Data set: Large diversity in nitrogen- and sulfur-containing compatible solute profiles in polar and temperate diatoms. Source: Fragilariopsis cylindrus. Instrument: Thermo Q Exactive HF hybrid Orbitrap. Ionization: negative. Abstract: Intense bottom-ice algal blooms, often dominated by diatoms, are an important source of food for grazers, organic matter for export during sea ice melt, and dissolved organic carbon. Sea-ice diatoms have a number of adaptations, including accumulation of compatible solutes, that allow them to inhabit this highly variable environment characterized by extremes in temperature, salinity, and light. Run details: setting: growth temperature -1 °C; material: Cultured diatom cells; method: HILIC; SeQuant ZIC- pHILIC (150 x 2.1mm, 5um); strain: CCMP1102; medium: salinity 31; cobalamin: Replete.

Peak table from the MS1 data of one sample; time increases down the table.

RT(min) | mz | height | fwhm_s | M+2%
7.62 | 194.905 | 1.3e5 | 11 | -
7.64 | 114.935 | 5.6e5 | 22 | -
7.64 | 228.897 | 4.2e5 | 15 | -
7.64 | 61.027 | 3.1e5 | 24 | -
7.64 | 89.023 | 1.5e5 | 6 | -
7.64 | 171.847 | 1.5e5 | 14 | -
7.65 | 252.884 | 6.4e5 | 11 | -
7.65 | 226.899 | 4.7e5 | 12 | -
7.65 | 84.008 | 1.6e5 | 71 | -
7.65 | 191.019 | 1.6e5 | 16 | -
7.65 | 218.896 | 1.3e5 | 9 | -
7.66 | 182.824 | 6.9e5 | 13 | -
7.66 | 254.882 | 4.9e5 | 16 | -
7.66 | 227.514 | 1.8e5 | 9 | -
7.68 | 180.826 | 3.6e5 | 16 | -
7.68 | 299.685 | 3.5e5 | 58 | -
7.68 | 304.681 | 2.5e5 | 37 | -
7.68 | 302.683 | 2.0e5 | 50 | -
7.68 | 325.185 | 1.4e5 | 40 | -
7.68 | 112.998 | 1.1e5 | 6 | -
7.70 | 115.075 | 1.3e5 | 7 | -
7.71 | 242.070 | 1.7e5 | 14 | -
7.72 | 60.869 | 5.2e5 | 6 | -
7.72 | 199.170 | 1.8e5 | 17 | -
7.72 | 96.008 | 1.1e5 | 9 | -
7.74 | 82.040 | 7.6e5 | 5 | -
7.74 | 82.029 | 6.6e5 | 5 | -
7.74 | 136.051 | 5.7e5 | 5 | -
7.74 | 163.062 | 5.6e5 | 5 | -
7.74 | 105.045 | 5.4e5 | 6 | -
7.74 | 68.013 | 5.3e5 | 5 | -
7.74 | 134.035 | 5.3e5 | 5 | -
7.74 | 123.055 | 5.2e5 | 6 | -
7.74 | 81.045 | 5.2e5 | 5 | -
7.74 | 133.051 | 5.1e5 | 7 | -
7.74 | 150.066 | 4.7e5 | 5 | -
7.74 | 148.051 | 4.6e5 | 5 | -
7.74 | 131.035 | 4.6e5 | 12 | -
7.74 | 130.040 | 4.2e5 | 5 | -
7.74 | 159.067 | 4.1e5 | 13 | -
7.74 | 195.997 | 3.9e5 | 21 | -
7.74 | 111.055 | 3.9e5 | 4 | -
7.74 | 122.035 | 3.7e5 | 10 | -
7.74 | 86.024 | 3.6e5 | 7 | -
7.74 | 110.035 | 3.4e5 | 5 | -
7.74 | 175.061 | 3.2e5 | 5 | -
7.74 | 184.822 | 2.9e5 | 21 | -
7.74 | 95.024 | 2.9e5 | 4 | -
7.74 | 149.046 | 2.8e5 | 25 | -
7.74 | 277.922 | 2.6e5 | 10 | -
7.74 | 138.066 | 2.5e5 | 6 | -
7.74 | 151.062 | 2.0e5 | 34 | -
7.74 | 114.019 | 1.9e5 | 6 | -
7.74 | 125.035 | 1.4e5 | 9 | -
7.74 | 275.924 | 1.3e5 | 12 | -
7.74 | 100.039 | 1.2e5 | 5 | -
7.74 | 279.920 | 1.1e5 | 11 | -
7.74 | 188.093 | 8.0e4 | 7 | -
7.75 | 213.074 | 1.6e5 | 8 | -
7.77 | 220.767 | 1.6e5 | 25 | -
7.80 | 60.869 | 7.1e5 | 14 | -
7.81 | 197.995 | 4.4e5 | 15 | -
7.81 | 60.967 | 3.2e5 | 4 | -
7.83 | 129.038 | 1.3e5 | 13 | -
7.83 | 150.039 | 1.0e5 | 10 | -
7.85 | 61.009 | 2.0e5 | 18 | -
7.85 | 227.514 | 1.9e5 | 19 | -
7.85 | 148.952 | 1.3e5 | 8 | -
7.85 | 89.023 | 1.1e5 | 6 | -
7.86 | 82.029 | 4.9e5 | 5 | -
7.86 | 121.051 | 3.7e5 | 6 | -
7.87 | 131.083 | 2.4e5 | 21 | -
7.89 | 114.935 | 3.8e5 | 4 | -
7.92 | 172.957 | 1.3e5 | 25 | -
7.93 | 114.935 | 4.6e5 | 6 | -
7.93 | 60.957 | 3.1e5 | 12 | -
7.93 | 64.000 | 2.1e5 | 14 | -
7.93 | 117.074 | 1.5e5 | 12 | -
7.93 | 91.021 | 1.4e5 | 26 | -
7.93 | 141.030 | 1.3e5 | 17 | -
7.93 | 80.011 | 9.5e4 | 8 | -
7.93 | 171.138 | 9.2e4 | 9 | -
7.95 | 88.987 | 1.4e5 | 19 | -
7.95 | 88.039 | 1.3e5 | 14 | -
7.95 | 96.984 | 1.0e5 | 9 | -
7.96 | 267.074 | 2.7e5 | 13 | -
7.96 | 102.055 | 2.2e5 | 30 | -
7.96 | 115.075 | 9.9e4 | 11 | -
7.96 | 283.637 | 8.9e4 | 17 | -
7.98 | 157.015 | 4.1e5 | 49 | -
7.98 | 214.080 | 2.2e5 | 74 | -
7.98 | 61.005 | 2.1e5 | 21 | -
7.98 | 92.049 | 1.7e5 | 11 | -
7.98 | 188.092 | 1.1e5 | 13 | -
7.98 | 144.056 | 8.0e4 | 5 | -
7.99 | 82.040 | 4.4e5 | 5 | -
7.99 | 90.970 | 2.1e5 | 49 | -
7.99 | 111.055 | 2.0e5 | 6 | -
7.99 | 100.984 | 1.8e5 | 6 | -
7.99 | 162.066 | 1.3e5 | 5 | -
8.01 | 60.869 | 6.7e5 | 6 | -
8.01 | 352.999 | 3.1e5 | 12 | -
8.02 | 120.056 | 4.8e5 | 5 | -
8.02 | 60.980 | 4.6e5 | 6 | -
8.02 | 130.040 | 3.5e5 | 6 | -
8.02 | 60.957 | 3.2e5 | 9 | -
8.02 | 118.040 | 2.7e5 | 22 | -
8.02 | 100.039 | 1.0e5 | 5 | -
8.02 | 146.035 | 9.6e4 | 5 | -
8.02 | 198.078 | 9.4e4 | 5 | -
8.04 | 61.027 | 3.0e5 | 34 | -
8.04 | 105.045 | 2.9e5 | 9 | -
8.04 | 133.051 | 2.2e5 | 13 | -
8.04 | 210.059 | 1.8e5 | 18 | -
8.04 | 147.067 | 1.1e5 | 10 | -
8.05 | 65.013 | 4.8e5 | 14 | -
8.05 | 68.013 | 3.9e5 | 10 | -
8.05 | 96.976 | 3.4e5 | 69 | -
8.05 | 354.997 | 2.7e5 | 20 | -
8.05 | 138.066 | 2.2e5 | 8 | -
8.05 | 186.078 | 2.0e5 | 23 | -
8.05 | 99.019 | 1.7e5 | 9 | -
8.05 | 173.082 | 1.6e5 | 12 | -
8.05 | 146.071 | 1.3e5 | 7 | -
8.05 | 93.009 | 9.2e4 | 10 | -
8.07 | 114.935 | 3.9e5 | 8 | -
8.07 | 259.732 | 1.9e5 | 9 | -
8.07 | 199.170 | 1.3e5 | 19 | -
8.07 | 348.870 | 1.2e5 | 15 | -
8.08 | 346.872 | 1.9e5 | 15 | -
8.10 | 257.734 | 2.1e5 | 12 | -
8.10 | 125.899 | 1.3e5 | 14 | -
8.10 | 101.060 | 1.0e5 | 15 | -
8.10 | 233.155 | 8.5e4 | 7 | -
8.12 | 123.901 | 2.8e5 | 19 | -
8.12 | 87.044 | 1.2e5 | 69 | -
8.12 | 115.075 | 1.1e5 | 9 | -
8.13 | 178.815 | 2.2e5 | 16 | -
8.13 | 141.000 | 1.1e5 | 23 | -
8.13 | 129.018 | 9.7e4 | 15 | -
8.14 | 61.115 | 6.7e5 | 22 | -
8.14 | 60.967 | 2.6e5 | 6 | -
8.14 | 122.035 | 1.7e5 | 7 | -
8.14 | 189.077 | 1.6e5 | 13 | -
8.16 | 204.086 | 3.3e5 | 25 | -
8.16 | 213.784 | 2.8e5 | 11 | -
8.16 | 61.005 | 1.8e5 | 9 | -
8.16 | 171.138 | 1.1e5 | 6 | -
8.16 | 253.884 | 1.1e5 | 10 | -
8.17 | 227.510 | 2.0e5 | 45 | -
8.17 | 215.781 | 1.6e5 | 8 | -
8.17 | 211.786 | 1.2e5 | 11 | -
8.17 | 78.966 | 7.9e4 | 5 | -
8.19 | 254.904 | 3.3e5 | 18 | -
8.19 | 206.163 | 1.4e5 | 17 | -
8.19 | 312.898 | 1.1e5 | 7 | -
8.20 | 61.115 | 3.1e5 | 7 | -
8.20 | 218.896 | 1.5e5 | 20 | -
8.20 | 144.056 | 1.2e5 | 7 | -
8.22 | 252.884 | 7.1e5 | 21 | -
8.22 | 306.999 | 1.6e5 | 15 | -
8.22 | 216.898 | 8.3e4 | 6 | -
8.23 | 182.824 | 6.5e5 | 20 | -
8.23 | 180.826 | 3.7e5 | 18 | -
8.23 | 131.035 | 2.3e5 | 8 | -
8.23 | 116.049 | 1.5e5 | 16 | -
8.23 | 310.900 | 1.2e5 | 16 | -
8.23 | 214.783 | 1.1e5 | 10 | -
8.25 | 256.902 | 3.5e5 | 18 | -
8.25 | 328.981 | 2.6e5 | 18 | -
8.25 | 74.024 | 1.4e5 | 27 | -
8.25 | 114.019 | 1.3e5 | 32 | -
8.25 | 330.862 | 1.2e5 | 8 | -
8.25 | 364.084 | 9.8e4 | 5 | -
8.27 | 184.822 | 3.1e5 | 21 | -
8.28 | 154.999 | 2.3e5 | 23 | -
8.28 | 158.844 | 8.7e4 | 7 | -
8.30 | 169.833 | 7.3e5 | 25 | -
8.30 | 160.842 | 1.9e5 | 6 | -
8.30 | 132.953 | 1.0e5 | 16 | -
8.30 | 255.882 | 9.9e4 | 10 | -
8.30 | 230.973 | 9.2e4 | 12 | -
8.30 | 114.055 | 7.1e4 | 7 | -
8.31 | 172.061 | 3.8e5 | 22 | -
8.31 | 171.831 | 3.7e5 | 35 | -
8.31 | 60.957 | 2.2e5 | 5 | -
8.31 | 132.899 | 2.0e5 | 37 | -
8.31 | 311.169 | 1.6e5 | 39 | -
8.31 | 168.836 | 1.3e5 | 27 | -
8.31 | 220.894 | 1.0e5 | 8 | -
8.33 | 137.940 | 3.5e5 | 122 | -
8.33 | 165.019 | 3.0e5 | 50 | -
8.33 | 332.860 | 1.3e5 | 11 | -
8.34 | 167.836 | 5.6e5 | 27 | -
8.34 | 60.869 | 4.9e5 | 7 | -
8.34 | 61.005 | 1.5e5 | 5 | -
8.34 | 234.920 | 1.5e5 | 28 | -
8.34 | 293.176 | 1.0e5 | 22 | -
8.34 | 120.044 | 8.6e4 | 16 | -
8.36 | 135.894 | 4.5e5 | 49 | -
8.36 | 130.956 | 2.6e5 | 15 | -
8.36 | 61.027 | 2.0e5 | 10 | -
8.36 | 187.097 | 1.8e5 | 18 | -
8.36 | 140.872 | 1.7e5 | 24 | -
8.36 | 88.987 | 1.4e5 | 31 | -
8.36 | 140.985 | 1.2e5 | 18 | -
8.38 | 194.905 | 2.6e5 | 18 | -
8.38 | 215.129 | 1.4e5 | 14 | -
8.38 | 196.072 | 1.2e5 | 19 | -
8.39 | 256.094 | 3.9e5 | 24 | -
8.39 | 136.877 | 3.4e5 | 24 | -
8.39 | 60.967 | 3.0e5 | 17 | -
8.39 | 172.830 | 1.1e5 | 20 | -
8.39 | 115.039 | 5.3e4 | 7 | -
8.41 | 164.035 | 3.7e5 | 19 | -
8.41 | 61.017 | 2.9e5 | 6 | -
8.41 | 266.950 | 1.7e5 | 11 | -
8.41 | 122.035 | 9.3e4 | 7 | -
8.41 | 311.913 | 8.8e4 | 14 | -
8.41 | 114.894 | 8.2e4 | 6 | -
8.42 | 138.874 | 3.8e5 | 24 | -
8.42 | 121.028 | 2.2e5 | 23 | -
8.42 | 169.098 | 1.5e5 | 29 | -
8.42 | 171.138 | 1.1e5 | 23 | -
8.42 | 268.913 | 1.0e5 | 26 | -
8.42 | 242.078 | 8.9e4 | 15 | -
8.42 | 199.170 | 8.3e4 | 31 | -
8.44 | 210.954 | 6.5e5 | 30 | -
8.44 | 150.066 | 2.5e5 | 10 | -
8.44 | 124.051 | 2.1e5 | 13 | -
8.44 | 198.078 | 1.4e5 | 7 | -
8.44 | 242.104 | 1.1e5 | 22 | -
8.44 | 270.911 | 1.0e5 | 14 | -
8.44 | 202.073 | 1.0e5 | 8 | -
8.44 | 101.060 | 9.0e4 | 49 | -
8.45 | 134.035 | 3.6e5 | 6 | -
8.45 | 212.951 | 2.3e5 | 18 | -
8.45 | 258.921 | 1.9e5 | 27 | -
8.45 | 61.036 | 1.7e5 | 24 | -
8.45 | 177.859 | 9.0e4 | 37 | -
8.45 | 313.909 | 8.5e4 | 10 | -
8.47 | 330.919 | 3.9e5 | 24 | 50
8.47 | 159.067 | 3.4e5 | 8 | -
8.47 | 111.055 | 1.7e5 | 8 | -
8.47 | 196.064 | 1.6e5 | 78 | -
8.47 | 273.102 | 9.4e4 | 14 | -
8.47 | 328.869 | 6.6e4 | 7 | -
8.48 | 121.051 | 3.5e5 | 12 | -
8.48 | 163.062 | 3.0e5 | 9 | -
8.48 | 314.906 | 1.8e5 | 9 | -
8.48 | 213.074 | 1.2e5 | 9 | -
8.48 | 239.059 | 1.1e5 | 16 | -
8.48 | 90.009 | 1.1e5 | 8 | -
8.48 | 148.952 | 1.1e5 | 33 | -
8.48 | 211.931 | 9.3e4 | 24 | -
8.48 | 201.078 | 7.7e4 | 7 | -
8.48 | 89.013 | 6.7e4 | 5 | -
8.48 | 162.078 | 6.5e4 | 6 | -
8.48 | 133.995 | 6.2e4 | 6 | -
8.50 | 65.997 | 2.8e5 | 10 | -
8.50 | 66.009 | 2.3e5 | 8 | -
8.50 | 108.019 | 2.1e5 | 8 | -
8.50 | 137.035 | 1.5e5 | 20 | -
8.50 | 336.899 | 1.3e5 | 19 | -
8.50 | 89.023 | 1.3e5 | 43 | -
8.50 | 128.998 | 9.7e4 | 17 | -
8.50 | 152.046 | 9.5e4 | 8 | -
8.50 | 96.008 | 9.2e4 | 15 | -
8.50 | 280.052 | 8.9e4 | 7 | -
8.50 | 135.067 | 8.1e4 | 7 | -
8.50 | 174.860 | 7.5e4 | 69 | -
8.52 | 286.912 | 4.5e5 | 63 | -
8.52 | 312.909 | 3.1e5 | 17 | -
8.52 | 171.012 | 3.0e5 | 48 | -
8.52 | 278.055 | 2.3e5 | 13 | -
8.52 | 137.891 | 1.6e5 | 32 | -
8.53 | 188.092 | 2.4e5 | 25 | -
8.53 | 61.005 | 1.4e5 | 7 | -
8.53 | 152.883 | 1.2e5 | 31 | -
8.53 | 61.009 | 8.5e4 | 13 | -
8.53 | 287.912 | 8.2e4 | 8 | -
8.55 | 61.027 | 1.8e5 | 22 | -
8.55 | 150.886 | 1.1e5 | 32 | -
8.55 | 141.001 | 7.1e4 | 34 | -
8.56 | 161.045 | 6.5e5 | 5 | -
8.56 | 325.185 | 1.7e5 | 42 | -
8.56 | 233.924 | 8.7e4 | 31 | -
8.59 | 153.030 | 2.6e5 | 10 | -
8.59 | 96.921 | 2.4e5 | 63 | -
8.61 | 288.909 | 2.2e5 | 62 | -
8.62 | 179.056 | 5.7e5 | 43 | -
8.62 | 173.104 | 9.1e4 | 19 | -
8.62 | 178.054 | 5.8e4 | 8 | -
8.64 | 153.030 | 2.6e5 | 6 | -
8.64 | 60.974 | 8.9e4 | 23 | -
8.64 | 114.055 | 6.6e4 | 11 | -
8.65 | 114.935 | 2.7e5 | 9 | -
8.65 | 189.088 | 1.8e5 | 24 | -
8.65 | 186.018 | 1.5e5 | 10 | -
8.65 | 156.043 | 1.1e5 | 5 | -
8.65 | 138.019 | 8.3e4 | 10 | -
8.65 | 97.972 | 7.4e4 | 5 | -
8.67 | 150.041 | 4.4e5 | 14 | -
8.67 | 284.072 | 6.6e4 | 9 | -
8.67 | 77.968 | 5.6e4 | 10 | -
8.69 | 92.024 | 7.6e5 | 6 | -
8.69 | 65.013 | 6.7e5 | 4 | -
8.69 | 133.051 | 6.1e5 | 6 | -
8.69 | 61.001 | 5.9e5 | 4 | -
8.69 | 121.051 | 5.7e5 | 9 | -
8.69 | 159.067 | 5.6e5 | 6 | -
8.69 | 118.040 | 5.6e5 | 6 | -
8.69 | 134.035 | 5.4e5 | 6 | -
8.69 | 148.051 | 5.3e5 | 6 | -
8.69 | 163.062 | 5.2e5 | 7 | -
8.69 | 171.067 | 5.1e5 | 6 | -
8.69 | 136.051 | 5.1e5 | 6 | -
8.69 | 186.078 | 5.0e5 | 6 | -
8.69 | 157.051 | 4.7e5 | 6 | -
8.69 | 122.035 | 4.6e5 | 7 | -
8.69 | 147.067 | 4.0e5 | 7 | -
8.69 | 105.045 | 3.7e5 | 7 | -
8.69 | 90.009 | 3.6e5 | 4 | -
8.69 | 93.008 | 3.6e5 | 6 | -
8.69 | 107.024 | 3.3e5 | 6 | -
8.69 | 110.035 | 3.2e5 | 6 | -
8.69 | 175.062 | 3.0e5 | 10 | -
8.69 | 95.024 | 2.9e5 | 4 | -
8.69 | 144.056 | 2.6e5 | 7 | -
8.69 | 198.078 | 2.5e5 | 8 | -
8.69 | 202.073 | 2.4e5 | 6 | -
8.69 | 189.078 | 2.3e5 | 6 | -
8.69 | 177.078 | 2.3e5 | 8 | -
8.69 | 99.019 | 2.2e5 | 6 | -
8.69 | 187.062 | 2.2e5 | 6 | -
8.69 | 121.040 | 2.2e5 | 7 | -
8.69 | 162.067 | 2.2e5 | 7 | -
8.69 | 116.024 | 2.1e5 | 8 | -
8.69 | 146.072 | 2.0e5 | 16 | -
8.69 | 225.089 | 1.8e5 | 5 | -
8.69 | 173.046 | 1.8e5 | 12 | -
8.69 | 185.083 | 1.7e5 | 6 | -
8.69 | 184.062 | 1.6e5 | 22 | -
8.69 | 111.019 | 1.6e5 | 8 | -
8.69 | 149.046 | 1.4e5 | 6 | -
8.69 | 89.013 | 1.4e5 | 7 | -
8.69 | 133.040 | 1.3e5 | 7 | -
8.69 | 364.890 | 1.1e5 | 48 | -
8.69 | 165.077 | 9.1e4 | 16 | -
8.69 | 242.104 | 9.1e4 | 12 | -
8.69 | 117.019 | 8.9e4 | 20 | -
8.69 | 173.828 | 6.0e4 | 6 | -
8.72 | 60.957 | 1.2e5 | 12 | -
8.72 | 233.154 | 7.0e4 | 7 | -
8.73 | 232.925 | 3.8e5 | 62 | -
8.73 | 130.888 | 1.4e5 | 37 | -
8.75 | 71.013 | 8.8e4 | 10 | -
8.76 | 61.115 | 3.5e5 | 18 | -
8.78 | 60.869 | 3.5e5 | 6 | -
8.78 | 210.078 | 9.2e4 | 6 | -
8.78 | 156.043 | 8.9e4 | 12 | -
8.78 | 268.902 | 5.7e4 | 9 | -
8.78 | 276.932 | 5.3e4 | 7 | -
8.81 | 60.983 | 5.4e5 | 7 | -
8.81 | 92.024 | 4.4e5 | 12 | -
8.81 | 68.013 | 2.8e5 | 8 | -
8.81 | 107.024 | 2.2e5 | 8 | -
8.81 | 149.046 | 1.5e5 | 7 | -
8.81 | 214.081 | 1.3e5 | 20 | -
8.81 | 154.947 | 1.2e5 | 81 | -
8.81 | 111.055 | 1.2e5 | 8 | -
8.81 | 162.078 | 1.1e5 | 11 | -
8.81 | 161.082 | 1.0e5 | 26 | -
8.81 | 216.089 | 9.8e4 | 8 | -
8.81 | 186.043 | 9.7e4 | 7 | -
8.81 | 200.094 | 9.3e4 | 13 | -
8.81 | 287.912 | 8.5e4 | 45 | -
8.81 | 165.078 | 8.3e4 | 16 | -
8.81 | 134.071 | 7.4e4 | 8 | -
8.81 | 152.046 | 6.5e4 | 5 | -
8.81 | 100.003 | 6.4e4 | 14 | -
8.81 | 269.055 | 6.3e4 | 9 | -
8.82 | 107.043 | 3.2e5 | 7 | -
8.82 | 82.029 | 3.0e5 | 8 | -
8.82 | 159.067 | 3.0e5 | 6 | -
8.82 | 114.935 | 2.6e5 | 15 | -
8.82 | 138.066 | 1.8e5 | 5 | -
8.82 | 125.035 | 1.3e5 | 20 | -
8.82 | 172.028 | 9.7e4 | 8 | -
8.82 | 133.059 | 9.4e4 | 8 | -
8.82 | 96.056 | 9.0e4 | 13 | -
8.82 | 104.024 | 8.8e4 | 9 | -
8.82 | 100.039 | 8.6e4 | 21 | -
8.82 | 113.035 | 7.8e4 | 16 | -
8.82 | 107.037 | 7.3e4 | 7 | -
8.82 | 164.046 | 6.2e4 | 12 | -
8.82 | 262.897 | 5.8e4 | 13 | -
8.82 | 179.860 | 4.2e4 | 6 | -
8.82 | 179.034 | 4.0e4 | 6 | -
8.84 | 248.054 | 1.8e5 | 84 | -
